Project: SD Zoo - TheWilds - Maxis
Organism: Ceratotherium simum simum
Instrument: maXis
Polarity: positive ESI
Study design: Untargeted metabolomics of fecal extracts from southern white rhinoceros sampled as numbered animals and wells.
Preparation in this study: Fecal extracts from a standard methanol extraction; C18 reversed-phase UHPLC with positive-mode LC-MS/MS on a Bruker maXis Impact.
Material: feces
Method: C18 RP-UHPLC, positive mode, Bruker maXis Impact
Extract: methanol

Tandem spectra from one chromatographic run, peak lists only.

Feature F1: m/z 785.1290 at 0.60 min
147.081 [82]
164.107 [999]
165.110 [145]
166.113 [35]
622.030 [154]
623.026 [27]

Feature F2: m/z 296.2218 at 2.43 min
123.041 [53]
123.083 [63]
131.001 [49]
135.104 [119]
180.062 [65]
234.153 [180]
294.189 [59]
296.222 [999]

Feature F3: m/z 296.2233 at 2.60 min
81.030 [36]
121.074 [36]
133.075 [78]
134.093 [45]
135.106 [139]
148.113 [53]
149.011 [55]
179.129 [69]
180.097 [44]
180.133 [36]
194.115 [37]
195.113 [230]
234.191 [47]
252.193 [65]
278.210 [42]
296.222 [999]

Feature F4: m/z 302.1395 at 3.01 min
86.097 [60]
107.049 [346]
117.071 [73]
123.045 [85]
128.073 [87]
132.058 [63]
145.064 [243]
146.069 [48]
148.076 [999]
149.078 [130]
159.094 [87]
176.052 [53]
177.080 [261]
178.079 [97]
193.066 [53]
207.102 [67]
239.104 [245]
241.089 [52]
254.176 [144]
255.103 [65]
255.175 [48]
256.127 [68]

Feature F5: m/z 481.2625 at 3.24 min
110.072 [130]
129.103 [45]
136.075 [62]
137.024 [47]
149.060 [63]
156.080 [56]
162.056 [85]
164.111 [49]
212.089 [41]
215.088 [42]
255.103 [97]
257.082 [51]
265.099 [45]
269.083 [47]
279.056 [41]
283.090 [64]
292.070 [44]
299.089 [73]
324.083 [60]
325.065 [44]
325.107 [159]
326.108 [79]
327.090 [50]
328.038 [41]
369.098 [68]
397.093 [50]
461.201 [42]
481.261 [999]

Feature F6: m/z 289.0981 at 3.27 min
79.052 [38]
95.086 [71]
105.070 [73]
107.050 [42]
115.054 [48]
118.073 [40]
136.050 [48]
137.062 [48]
145.062 [39]
156.095 [37]
157.102 [67]
167.066 [59]
189.017 [37]
195.071 [51]
213.110 [37]
229.051 [113]
243.089 [73]
245.150 [38]
246.089 [48]
255.071 [42]
269.049 [43]
289.097 [999]

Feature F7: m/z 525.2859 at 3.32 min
115.074 [36]
123.046 [54]
130.088 [39]
149.059 [49]
161.057 [46]
189.053 [45]
190.095 [47]
205.046 [69]
233.044 [43]
242.057 [38]
243.067 [80]
249.112 [39]
279.116 [68]
281.135 [76]
283.114 [84]
295.114 [42]
301.129 [64]
312.114 [44]
319.143 [63]
322.101 [41]
323.150 [55]
343.096 [58]
354.044 [41]
461.120 [53]
507.267 [39]
509.279 [48]
523.111 [49]
525.288 [999]

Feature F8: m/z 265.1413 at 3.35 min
105.071 [89]
107.085 [81]
115.008 [67]
118.052 [62]
121.067 [57]
121.102 [67]
128.067 [73]
128.986 [54]
129.072 [61]
131.003 [94]
131.081 [58]
136.067 [55]
163.039 [106]
165.120 [57]
169.052 [64]
169.084 [57]
179.147 [78]
186.095 [60]
193.058 [60]
201.044 [55]
209.080 [64]
211.076 [64]
237.115 [68]
245.085 [91]
247.130 [148]
250.125 [56]
257.066 [87]
265.139 [999]

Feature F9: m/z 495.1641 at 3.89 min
173.062 [23]
175.077 [25]
223.078 [32]
251.069 [122]
252.071 [22]
253.085 [23]
353.116 [51]
363.114 [26]
367.134 [49]
368.137 [24]
371.128 [59]
377.117 [31]
381.111 [50]
395.130 [194]
396.134 [38]
405.109 [75]
413.139 [269]
414.143 [59]
423.122 [999]
424.128 [363]
425.128 [46]
431.146 [34]
441.133 [90]
442.134 [48]
459.142 [143]
460.141 [46]
493.245 [25]
493.273 [32]

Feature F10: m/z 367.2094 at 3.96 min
95.088 [56]
122.097 [48]
123.081 [99]
129.068 [46]
132.083 [58]
146.061 [68]
166.050 [46]
181.081 [65]
185.132 [58]
188.115 [51]
220.060 [53]
222.115 [74]
231.138 [55]
245.120 [47]
259.081 [59]
277.099 [107]
288.050 [52]
297.112 [45]
321.077 [48]
365.163 [45]
365.193 [151]
367.209 [999]

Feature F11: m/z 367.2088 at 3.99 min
91.055 [66]
107.086 [47]
111.082 [57]
123.042 [52]
123.081 [83]
126.090 [54]
157.100 [58]
167.106 [49]
191.108 [63]
209.081 [73]
217.083 [50]
225.081 [60]
229.078 [79]
259.087 [61]
277.098 [52]
285.083 [54]
321.172 [46]
347.186 [70]
348.177 [60]
348.218 [61]
349.199 [85]
365.156 [48]
365.197 [169]
367.209 [999]

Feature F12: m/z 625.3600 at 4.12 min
393.968 [26]
468.250 [25]
475.994 [23]
477.990 [46]
540.007 [120]
541.009 [20]
558.017 [34]
593.333 [22]
622.029 [999]
623.032 [226]

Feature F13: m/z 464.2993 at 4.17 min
105.071 [59]
107.084 [41]
133.066 [73]
136.065 [96]
137.023 [86]
137.059 [41]
149.060 [62]
150.093 [43]
152.058 [120]
153.093 [45]
180.103 [58]
184.118 [40]
197.132 [55]
206.115 [40]
225.089 [69]
240.125 [40]
248.163 [48]
261.106 [44]
281.079 [47]
291.114 [39]
292.190 [65]
305.142 [39]
321.180 [40]
361.169 [46]
364.251 [39]
462.270 [92]
462.325 [62]
464.299 [999]

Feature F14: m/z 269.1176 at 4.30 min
91.054 [30]
93.070 [30]
95.086 [40]
105.071 [51]
107.049 [113]
119.084 [57]
121.065 [78]
129.070 [26]
132.057 [35]
133.065 [236]
135.081 [32]
137.052 [27]
147.080 [110]
157.067 [34]
161.057 [38]
162.068 [64]
166.079 [37]
175.076 [999]
176.078 [92]
194.074 [29]
208.091 [32]
209.093 [29]
212.078 [46]
223.071 [27]
225.091 [37]
227.106 [65]
251.105 [87]
269.118 [76]

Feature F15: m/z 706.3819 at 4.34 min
123.045 [82]
153.022 [68]
167.072 [112]
175.073 [79]
177.060 [70]
181.087 [73]
209.086 [72]
230.160 [50]
283.056 [51]
289.120 [69]
353.062 [59]
439.189 [60]
456.211 [56]
485.215 [51]
487.141 [51]
581.292 [170]
582.302 [100]
643.999 [64]
703.343 [116]
706.384 [999]

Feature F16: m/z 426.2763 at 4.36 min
86.098 [46]
107.080 [57]
112.078 [54]
121.064 [72]
122.095 [75]
126.091 [75]
135.078 [57]
144.101 [90]
161.095 [58]
209.077 [50]
223.128 [47]
227.156 [54]
228.160 [88]
255.090 [73]
272.147 [64]
273.156 [58]
291.110 [71]
300.185 [125]
301.193 [999]
302.196 [276]
303.197 [51]
311.127 [48]
376.285 [50]
393.316 [126]
408.281 [47]
411.317 [140]
424.299 [50]
426.276 [594]

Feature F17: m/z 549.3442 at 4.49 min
123.042 [29]
299.177 [496]
300.184 [999]
301.187 [156]
408.106 [20]
424.260 [140]
425.267 [245]
426.271 [31]
547.301 [31]
547.354 [28]
549.344 [343]

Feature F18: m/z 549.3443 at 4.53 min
84.082 [109]
121.058 [49]
123.043 [64]
135.082 [51]
137.058 [71]
140.074 [52]
191.064 [101]
205.052 [52]
210.087 [49]
215.135 [102]
269.136 [61]
271.119 [53]
285.189 [57]
299.110 [69]
299.174 [287]
300.185 [999]
301.188 [196]
382.232 [51]
383.241 [52]
409.296 [55]
424.256 [174]
425.264 [202]
426.277 [208]
501.333 [58]
511.330 [52]
531.302 [61]
547.328 [192]
549.344 [287]

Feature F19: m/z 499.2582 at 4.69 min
123.043 [44]
123.115 [22]
137.056 [35]
173.140 [21]
181.082 [29]
197.081 [21]
231.144 [22]
251.094 [60]
267.121 [43]
269.106 [311]
270.107 [50]
287.117 [523]
288.123 [88]
305.127 [999]
306.128 [126]
309.115 [23]
323.135 [76]
324.140 [20]
497.288 [26]
499.258 [78]

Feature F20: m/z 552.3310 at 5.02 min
123.078 [57]
139.008 [82]
149.057 [75]
162.144 [54]
163.112 [64]
187.030 [63]
193.085 [57]
195.099 [70]
265.112 [59]
265.143 [55]
267.123 [57]
295.152 [55]
299.114 [55]
365.194 [59]
534.318 [237]
535.320 [134]
549.276 [71]
550.267 [57]
550.366 [110]
552.332 [999]

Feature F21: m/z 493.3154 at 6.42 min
123.043 [70]
133.101 [33]
151.117 [33]
159.118 [34]
235.132 [35]
323.267 [44]
455.309 [44]
491.302 [57]
493.313 [999]

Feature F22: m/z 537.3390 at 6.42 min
123.043 [95]
149.098 [50]
183.112 [50]
192.963 [50]
193.082 [56]
194.052 [54]
207.066 [56]
235.130 [53]
263.125 [48]
477.287 [52]
535.223 [48]
535.338 [63]
537.342 [999]

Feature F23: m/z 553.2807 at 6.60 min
135.078 [25]
137.057 [34]
151.072 [25]
195.097 [39]
221.121 [31]
237.107 [45]
237.142 [37]
267.119 [40]
295.152 [33]
365.215 [28]
465.244 [27]
495.274 [46]
507.242 [28]
523.267 [231]
524.270 [71]
525.286 [72]
526.289 [28]
535.268 [33]
551.261 [137]
551.364 [61]
553.282 [999]

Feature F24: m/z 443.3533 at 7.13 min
105.070 [46]
107.084 [56]
119.085 [62]
123.042 [139]
133.105 [86]
135.119 [117]
136.122 [53]
145.103 [47]
147.121 [51]
161.132 [93]
163.149 [56]
174.140 [59]
175.152 [127]
176.153 [49]
177.163 [999]
178.167 [106]
179.103 [52]
181.082 [55]
189.162 [127]
197.080 [57]
201.161 [64]
203.177 [255]
204.183 [86]
229.195 [54]
235.172 [64]
237.110 [77]
237.146 [49]
253.110 [72]

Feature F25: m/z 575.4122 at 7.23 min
97.066 [49]
123.040 [74]
181.083 [73]
195.105 [36]
197.076 [38]
211.094 [34]
239.126 [46]
255.129 [35]
327.148 [38]
329.154 [38]
443.229 [43]
573.308 [34]
575.413 [999]

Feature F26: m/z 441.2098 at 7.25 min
121.062 [375]
123.041 [999]
123.081 [284]
137.056 [441]
139.076 [343]
145.101 [646]
149.129 [255]
153.053 [290]
153.090 [392]
163.144 [290]
165.054 [290]
177.164 [460]
179.068 [274]
179.108 [415]
193.081 [300]
195.098 [411]
207.096 [264]
209.079 [542]
223.093 [336]
237.108 [833]
249.105 [310]
255.117 [555]
309.161 [290]
367.173 [320]
441.211 [369]

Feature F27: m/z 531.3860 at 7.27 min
97.069 [39]
109.101 [40]
113.059 [35]
123.042 [151]
181.085 [84]
183.063 [39]
197.082 [74]
205.055 [38]
209.079 [54]
224.844 [38]
255.115 [39]
529.340 [39]
529.385 [45]
531.389 [999]

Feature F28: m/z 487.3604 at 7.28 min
121.063 [33]
123.040 [60]
133.102 [271]
137.058 [55]
149.096 [73]
197.078 [37]
209.079 [88]
223.097 [59]
271.097 [31]
283.116 [39]
404.189 [34]
487.361 [999]

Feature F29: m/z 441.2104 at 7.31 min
95.085 [802]
109.101 [705]
121.065 [469]
121.101 [543]
123.041 [999]
123.123 [394]
135.119 [806]
159.083 [368]
161.133 [596]
165.049 [390]
175.146 [381]
179.070 [539]
179.103 [548]
181.084 [587]
189.164 [504]
195.100 [368]
197.079 [618]
237.107 [697]
239.087 [403]
251.126 [679]
255.119 [500]
311.151 [486]
439.240 [464]

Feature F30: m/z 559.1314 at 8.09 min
121.066 [45]
123.043 [166]
137.054 [71]
139.009 [64]
139.072 [53]
177.090 [46]
179.068 [83]
181.082 [121]
209.081 [112]
211.089 [88]
223.097 [65]
235.127 [57]
251.122 [79]
253.103 [88]
255.115 [45]
283.109 [45]
287.012 [69]
293.143 [49]
295.150 [72]
311.141 [65]
329.157 [63]
335.187 [49]
353.190 [74]
367.205 [53]
557.296 [84]
557.335 [61]
559.131 [999]

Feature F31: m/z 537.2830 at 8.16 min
123.042 [79]
147.002 [28]
181.085 [71]
193.086 [30]
209.078 [31]
221.113 [33]
223.098 [29]
225.043 [47]
237.110 [52]
251.127 [67]
267.122 [30]
282.283 [33]
283.274 [33]
285.018 [42]
293.137 [49]
293.175 [34]
295.121 [43]
313.162 [35]
329.158 [32]
349.204 [29]
436.259 [29]
437.270 [64]
449.208 [28]
449.249 [52]
509.288 [28]
535.272 [185]
535.384 [33]
537.285 [999]

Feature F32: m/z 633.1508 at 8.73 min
113.060 [52]
123.043 [193]
137.056 [111]
181.083 [139]
193.084 [56]
195.100 [91]
197.077 [104]
207.100 [48]
209.077 [71]
223.095 [65]
237.109 [51]
239.096 [49]
255.120 [105]
267.158 [45]
295.150 [84]
313.127 [52]
313.163 [69]
321.162 [64]
325.167 [97]
327.172 [64]
329.158 [281]
330.163 [62]
335.181 [47]
367.212 [46]
631.336 [47]
631.419 [47]
631.480 [60]
633.150 [999]

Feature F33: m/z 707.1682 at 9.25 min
123.043 [150]
137.057 [112]
179.067 [63]
181.083 [97]
183.060 [62]
197.078 [80]
207.100 [54]
209.076 [88]
221.118 [64]
225.060 [47]
226.950 [48]
237.110 [86]
255.121 [121]
267.120 [54]
291.196 [52]
295.152 [82]
309.136 [64]
327.146 [54]
337.210 [52]
343.172 [50]
357.064 [49]
367.176 [48]
369.187 [50]
387.187 [76]
397.173 [47]
399.193 [57]
705.346 [47]
707.169 [999]

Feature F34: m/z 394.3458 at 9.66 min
80.948 [33]
123.041 [37]
134.097 [123]
137.059 [42]
163.072 [53]
177.086 [41]
179.103 [30]
181.081 [46]
191.106 [38]
193.082 [69]
207.096 [28]
209.080 [170]
221.118 [49]
235.129 [34]
237.108 [42]
251.128 [27]
267.112 [35]
279.126 [35]
279.163 [31]
291.190 [32]
293.171 [31]
309.137 [26]
319.191 [28]
323.261 [38]
335.152 [30]
335.181 [56]
392.219 [40]
394.348 [999]

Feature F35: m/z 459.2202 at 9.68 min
121.062 [221]
123.042 [999]
137.058 [534]
138.066 [193]
139.075 [110]
165.053 [189]
179.067 [194]
181.084 [370]
183.063 [360]
193.086 [98]
195.099 [246]
197.079 [341]
209.080 [154]
211.094 [91]
221.115 [135]
223.096 [171]
235.133 [111]
237.109 [119]
239.087 [92]
253.107 [117]
253.140 [144]
255.120 [434]
267.123 [124]
269.136 [324]
329.156 [290]
457.232 [143]
457.267 [94]
457.321 [100]

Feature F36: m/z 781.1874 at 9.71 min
123.042 [123]
158.963 [46]
181.084 [43]
183.063 [36]
184.890 [37]
193.084 [57]
195.101 [53]
197.080 [63]
209.076 [51]
216.919 [36]
223.091 [58]
226.952 [55]
251.127 [63]
253.139 [55]
255.123 [86]
279.129 [35]
307.144 [37]
343.168 [44]
356.067 [36]
357.068 [42]
365.164 [43]
383.167 [54]
457.244 [38]
459.211 [53]
461.236 [53]
489.232 [36]
779.446 [41]
781.187 [999]

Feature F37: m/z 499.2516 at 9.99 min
123.042 [842]
137.058 [425]
163.073 [232]
165.051 [168]
179.067 [272]
179.105 [168]
181.084 [999]
183.061 [235]
193.085 [286]
195.099 [414]
197.079 [419]
209.079 [235]
223.092 [255]
235.128 [302]
237.110 [690]
238.112 [199]
239.124 [214]
251.127 [166]
255.123 [237]
267.121 [157]
293.136 [160]
295.150 [460]
309.170 [242]
311.148 [273]
367.170 [168]
369.189 [173]
497.272 [171]
499.249 [186]

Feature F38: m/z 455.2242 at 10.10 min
121.059 [163]
123.042 [999]
137.056 [470]
138.067 [129]
155.069 [155]
165.052 [332]
165.089 [136]
179.068 [197]
181.083 [421]
183.064 [226]
193.081 [210]
197.079 [285]
209.079 [723]
211.091 [160]
223.093 [270]
235.130 [238]
237.109 [356]
255.119 [343]
265.137 [128]
267.120 [339]
269.139 [220]
283.114 [153]
295.148 [209]
323.150 [186]
325.158 [234]
329.155 [159]
453.219 [186]
455.231 [275]

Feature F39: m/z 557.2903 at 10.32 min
123.042 [999]
137.057 [444]
177.089 [228]
179.067 [376]
181.084 [894]
183.064 [419]
193.086 [232]
195.099 [709]
197.079 [572]
209.080 [440]
223.096 [441]
226.953 [309]
235.130 [307]
237.107 [526]
239.124 [290]
251.126 [348]
253.142 [422]
255.122 [571]
269.137 [267]
295.151 [681]
309.166 [265]
311.143 [414]
313.163 [317]
329.157 [230]
351.175 [221]
369.187 [280]
555.276 [304]
557.290 [465]

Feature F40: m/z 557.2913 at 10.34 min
123.042 [999]
137.057 [405]
177.087 [262]
179.068 [241]
179.106 [255]
181.085 [521]
183.062 [295]
193.084 [236]
195.099 [503]
197.078 [424]
209.079 [274]
211.091 [205]
223.095 [326]
226.953 [195]
237.110 [618]
251.125 [209]
253.105 [214]
255.122 [485]
271.114 [257]
295.152 [370]
309.131 [213]
309.167 [257]
311.148 [321]
313.163 [285]
329.156 [307]
555.274 [422]
555.311 [239]
557.290 [306]

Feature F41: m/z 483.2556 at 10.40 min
123.042 [674]
137.058 [410]
163.073 [377]
165.052 [194]
177.088 [310]
179.069 [406]
179.105 [319]
181.083 [913]
183.064 [248]
193.082 [276]
195.099 [602]
197.080 [325]
209.077 [528]
211.094 [198]
221.114 [256]
223.092 [557]
235.130 [267]
237.110 [999]
251.124 [283]
255.119 [310]
277.141 [201]
293.137 [348]
293.172 [256]
295.150 [583]
351.178 [208]
353.195 [325]
481.247 [353]
483.253 [455]

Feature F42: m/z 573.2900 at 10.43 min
123.042 [999]
137.057 [748]
163.073 [167]
179.068 [173]
181.084 [662]
183.065 [212]
193.084 [316]
195.100 [400]
197.077 [282]
209.080 [343]
211.093 [171]
237.110 [224]
239.125 [206]
251.126 [252]
253.103 [182]
253.142 [308]
255.121 [593]
267.122 [257]
281.134 [184]
295.150 [285]
309.164 [162]
311.145 [276]
313.163 [363]
325.162 [157]
329.155 [341]
385.221 [156]
571.303 [186]
573.290 [285]

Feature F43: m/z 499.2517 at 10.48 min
121.064 [248]
123.042 [999]
137.056 [463]
158.965 [285]
163.074 [314]
177.090 [353]
179.069 [454]
181.083 [677]
183.062 [229]
193.083 [438]
195.099 [691]
197.078 [472]
209.077 [370]
223.094 [285]
235.131 [274]
237.110 [943]
237.147 [251]
251.126 [292]
253.103 [218]
253.140 [245]
255.121 [556]
295.152 [535]
309.165 [252]
311.149 [266]
369.189 [239]
497.236 [282]
497.270 [357]
499.249 [380]

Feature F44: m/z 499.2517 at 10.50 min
123.041 [999]
137.057 [399]
151.074 [170]
158.963 [313]
177.087 [279]
179.067 [223]
181.084 [669]
193.085 [198]
195.100 [384]
197.079 [501]
209.079 [450]
211.093 [251]
223.095 [269]
226.951 [189]
235.130 [245]
237.110 [770]
239.127 [179]
251.127 [191]
253.108 [262]
253.144 [360]
255.120 [492]
269.134 [180]
295.150 [273]
309.168 [296]
311.147 [179]
369.191 [227]
497.269 [269]
499.251 [286]

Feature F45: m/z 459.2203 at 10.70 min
121.061 [261]
123.042 [999]
137.058 [692]
139.075 [115]
165.053 [153]
179.067 [186]
179.104 [145]
181.084 [532]
183.062 [512]
193.085 [214]
195.101 [175]
197.079 [497]
209.081 [138]
223.094 [136]
235.130 [106]
237.112 [276]
251.125 [189]
253.103 [137]
253.142 [151]
255.119 [615]
267.157 [126]
269.136 [602]
270.143 [127]
295.156 [125]
329.157 [388]
403.283 [113]
457.238 [171]
459.223 [214]

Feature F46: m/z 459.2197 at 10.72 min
123.042 [924]
125.022 [183]
137.058 [445]
138.065 [235]
139.073 [174]
158.964 [165]
165.053 [228]
179.068 [152]
179.103 [172]
181.084 [760]
183.063 [650]
193.083 [236]
195.098 [206]
197.078 [636]
209.077 [236]
211.095 [143]
213.110 [155]
223.094 [159]
235.129 [144]
237.111 [230]
251.126 [161]
253.103 [171]
255.121 [999]
269.134 [556]
295.151 [220]
329.159 [455]
330.162 [143]
457.249 [175]

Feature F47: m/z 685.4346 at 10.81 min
121.062 [11]
123.042 [41]
137.058 [25]
158.965 [14]
177.089 [16]
181.083 [37]
195.099 [21]
197.077 [13]
209.078 [22]
223.093 [13]
237.109 [25]
251.124 [14]
253.106 [11]
253.142 [11]
255.121 [32]
267.122 [13]
295.149 [19]
311.145 [17]
323.149 [11]
325.162 [24]
329.158 [36]
341.160 [22]
369.190 [18]
381.186 [21]
385.180 [26]
399.202 [12]
683.341 [17]
685.437 [999]

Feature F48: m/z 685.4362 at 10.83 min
123.043 [48]
137.057 [30]
177.087 [11]
181.082 [24]
193.084 [15]
195.100 [16]
197.078 [22]
209.077 [20]
216.922 [12]
223.092 [15]
226.950 [14]
237.110 [30]
239.091 [10]
251.131 [12]
253.108 [16]
255.122 [33]
267.119 [14]
295.154 [10]
309.168 [10]
313.163 [17]
325.162 [17]
329.155 [20]
369.193 [12]
381.188 [12]
383.170 [10]
385.186 [21]
387.201 [15]
685.436 [999]

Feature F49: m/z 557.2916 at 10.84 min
123.043 [999]
137.057 [511]
165.054 [221]
177.089 [198]
179.068 [320]
179.106 [199]
181.084 [725]
195.099 [353]
197.080 [357]
209.076 [308]
211.095 [191]
221.114 [208]
223.096 [213]
226.951 [204]
235.132 [271]
237.110 [491]
239.126 [243]
251.127 [362]
253.141 [199]
255.120 [557]
295.153 [384]
297.130 [235]
311.145 [200]
313.161 [289]
353.201 [200]
427.229 [188]
555.278 [292]
557.293 [380]

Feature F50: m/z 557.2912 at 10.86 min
123.042 [994]
137.057 [500]
158.965 [350]
163.073 [396]
179.070 [337]
181.083 [999]
183.063 [329]
193.085 [352]
195.099 [650]
197.079 [681]
209.080 [482]
223.095 [455]
226.953 [573]
235.130 [487]
237.109 [901]
251.128 [594]
253.141 [407]
255.121 [699]
277.142 [504]
295.152 [755]
309.168 [419]
311.146 [483]
313.161 [391]
329.156 [310]
353.196 [320]
367.209 [316]
555.273 [451]
557.296 [534]

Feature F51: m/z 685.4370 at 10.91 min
123.042 [18]
132.987 [6]
137.058 [12]
181.082 [13]
183.063 [7]
195.098 [9]
197.078 [9]
209.079 [6]
216.924 [7]
223.095 [7]
226.951 [10]
237.109 [11]
251.126 [10]
253.102 [6]
255.122 [14]
295.153 [8]
309.172 [6]
311.148 [8]
313.164 [5]
323.146 [7]
325.166 [7]
329.160 [16]
341.158 [7]
369.190 [9]
381.189 [6]
385.188 [10]
683.337 [6]
685.436 [999]
